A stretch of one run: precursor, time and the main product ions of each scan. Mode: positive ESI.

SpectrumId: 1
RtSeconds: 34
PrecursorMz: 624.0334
mass: [477.9870,540.0043,622.0289]
int: [53,122,999]

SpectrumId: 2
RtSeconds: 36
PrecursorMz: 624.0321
mass: [477.9878,540.0049,622.0291]
int: [57,128,999]

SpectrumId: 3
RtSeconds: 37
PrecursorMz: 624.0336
mass: [477.9869,540.0052,558.0155,622.0287]
int: [59,116,44,999]

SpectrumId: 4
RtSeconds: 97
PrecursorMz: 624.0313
mass: [477.9878,540.0053,558.0131,622.0289]
int: [51,110,45,999]

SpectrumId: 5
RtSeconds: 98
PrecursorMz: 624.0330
mass: [477.9879,540.0047,622.0291]
int: [51,121,999]

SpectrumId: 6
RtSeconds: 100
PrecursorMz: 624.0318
mass: [477.9885,540.0049,558.0156,622.0286]
int: [56,128,47,999]

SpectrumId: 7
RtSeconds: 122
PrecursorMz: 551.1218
mass: [135.0441,145.0293,163.0394,164.0423,207.1349,213.0084,231.0183,273.0292,351.0337,374.0776,387.0603,393.0485,411.0586,412.0681,429.0698,430.0732]
int: [67,92,999,127,56,46,65,43,40,47,60,88,232,45,120,50]

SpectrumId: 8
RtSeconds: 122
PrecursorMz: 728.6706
mass: [163.0397,215.0511,377.0840,378.0864]
int: [362,50,999,136]

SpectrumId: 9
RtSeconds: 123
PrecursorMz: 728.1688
mass: [163.0393,164.0436,215.0533,377.0843,378.0872,411.0591]
int: [522,57,65,999,115,45]

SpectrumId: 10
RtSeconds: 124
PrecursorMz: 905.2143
mass: [145.0291,163.0394,164.0432,303.0534,374.0771,393.0499,405.0693,411.0573,429.0713,567.1013,585.1102,586.1046,747.1464]
int: [50,999,116,50,212,83,70,131,212,88,155,56,86]

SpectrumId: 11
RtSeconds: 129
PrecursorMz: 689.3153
mass: [112.1132,155.1181,333.1841,519.1749,590.2595,618.2411,619.2449,633.3246,671.3004,672.2892,689.3146]
int: [45,22,29,26,22,45,35,25,36,60,999]

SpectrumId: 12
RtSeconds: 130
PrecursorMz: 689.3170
mass: [333.1794,409.1874,601.2180,618.2389,633.3271,661.3232,671.3043,689.3152]
int: [35,30,37,52,44,28,34,999]

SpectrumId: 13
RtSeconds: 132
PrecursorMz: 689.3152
mass: [111.0922,112.1110,221.1055,222.1088,561.1876,618.2462,671.3035,672.2969,673.3016,689.3165]
int: [23,29,24,22,24,34,49,42,27,999]

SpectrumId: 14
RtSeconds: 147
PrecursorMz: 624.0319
mass: [393.9701,477.9871,540.0059,558.0162,622.0285]
int: [45,54,120,43,999]

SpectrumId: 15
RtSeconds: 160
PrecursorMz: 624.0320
mass: [475.9930,477.9874,540.0052,622.0287]
int: [43,61,129,999]

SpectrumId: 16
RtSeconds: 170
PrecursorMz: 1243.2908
mass: [287.0556,303.0521,331.0980,334.0565,633.1411,634.1450,635.1462]
int: [59,233,121,55,999,331,121]

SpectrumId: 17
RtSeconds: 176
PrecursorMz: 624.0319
mass: [477.9891,540.0047,622.0287]
int: [47,125,999]

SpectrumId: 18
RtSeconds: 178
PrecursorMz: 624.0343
mass: [477.9893,540.0046,622.0288]
int: [59,128,999]

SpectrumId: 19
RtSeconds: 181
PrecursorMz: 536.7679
mass: [112.0774,145.0492,163.0621,414.3373,457.2038,457.7046,527.7613,528.2631,528.7654,529.2653,529.7677,535.2485,536.7687]
int: [70,55,47,151,210,48,999,556,194,82,49,52,65]

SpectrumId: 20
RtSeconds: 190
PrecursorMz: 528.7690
mass: [114.0932,126.1280,157.1018,253.1960,415.3343,416.3491,456.1972,456.6991,457.1996,457.6914,518.7573,519.2531,519.7540,528.7660]
int: [105,109,161,96,134,131,228,152,259,150,205,152,109,999]

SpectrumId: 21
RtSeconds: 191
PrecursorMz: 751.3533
mass: [110.0980,112.1136,165.0576,222.1130,232.0987,293.1863,526.2536,559.3098,649.2557,701.3092,703.3224,719.3266,720.3278,721.3320,751.3498]
int: [50,49,46,119,43,69,119,49,57,67,41,999,470,100,172]

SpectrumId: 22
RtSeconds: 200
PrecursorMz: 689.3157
mass: [110.0976,155.1201,220.0971,222.1133,291.1714,307.1556,363.0562,382.1308,395.2905,423.0800,453.1983,470.2254,471.2299,555.1270,555.2814,671.3047,672.2982,689.3148]
int: [65,48,83,57,73,32,52,52,50,48,59,64,40,68,37,102,57,999]

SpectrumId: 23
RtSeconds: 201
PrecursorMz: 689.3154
mass: [133.0484,145.0505,181.0488,191.0702,220.0965,222.1127,291.1717,383.1918,405.1983,423.0821,453.2005,464.2141,470.2259,555.1167,626.2661,661.3260,671.3069,689.3133]
int: [57,55,57,59,102,46,112,62,56,60,67,47,70,44,43,54,83,999]

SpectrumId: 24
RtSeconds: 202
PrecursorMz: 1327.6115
mass: [115.0391,127.0401,133.0513,145.0510,163.0602,181.1224,215.1787,223.0583,259.0827,295.1007,325.1106,397.3086,399.3248,415.3192,416.3221,417.3335,577.3704,579.3859]
int: [62,98,60,143,195,79,69,58,56,74,52,144,110,999,272,294,118,91]

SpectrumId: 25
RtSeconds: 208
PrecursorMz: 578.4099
mass: [114.0931,124.1134,126.1291,145.1026,147.1182,159.1181,161.1341,173.1342,255.2129,256.2155,273.2224,435.2747,436.2780,560.3964,561.3981,562.3990,576.3882,578.4123]
int: [83,37,54,40,87,60,239,25,606,152,114,217,56,542,216,48,42,999]

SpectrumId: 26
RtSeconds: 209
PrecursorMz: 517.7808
mass: [97.0297,115.0403,127.0404,133.0509,145.0506,163.0608,255.2116,416.3535,417.3564]
int: [45,51,54,41,162,119,88,999,238]

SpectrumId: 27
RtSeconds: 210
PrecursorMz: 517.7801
mass: [97.0302,115.0400,127.0402,145.0509,163.0608,255.2115,416.3529,417.3557]
int: [42,59,44,157,114,80,999,270]

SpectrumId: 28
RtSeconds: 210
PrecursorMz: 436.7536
mass: [127.0406,145.0500,163.0611,255.2106,273.2207,416.3526,417.3554,418.3571]
int: [43,83,69,59,51,999,330,41]

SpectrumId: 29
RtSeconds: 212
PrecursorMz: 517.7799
mass: [97.0294,115.0404,127.0399,133.0499,145.0505,163.0612,255.2123,295.1029,416.3526,417.3550,418.3568]
int: [55,83,68,42,219,125,110,46,999,298,51]

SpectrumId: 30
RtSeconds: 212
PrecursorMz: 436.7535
mass: [145.0508,161.1330,163.0619,255.2099,273.2226,416.3519,417.3556,418.3580]
int: [70,44,59,67,56,999,249,50]

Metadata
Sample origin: Solanum lycopersicum
Acquired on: maXis
Method: maXis QTOF, C18, positive mode
Material: petiole
Study: 3D Nightshade MaXis
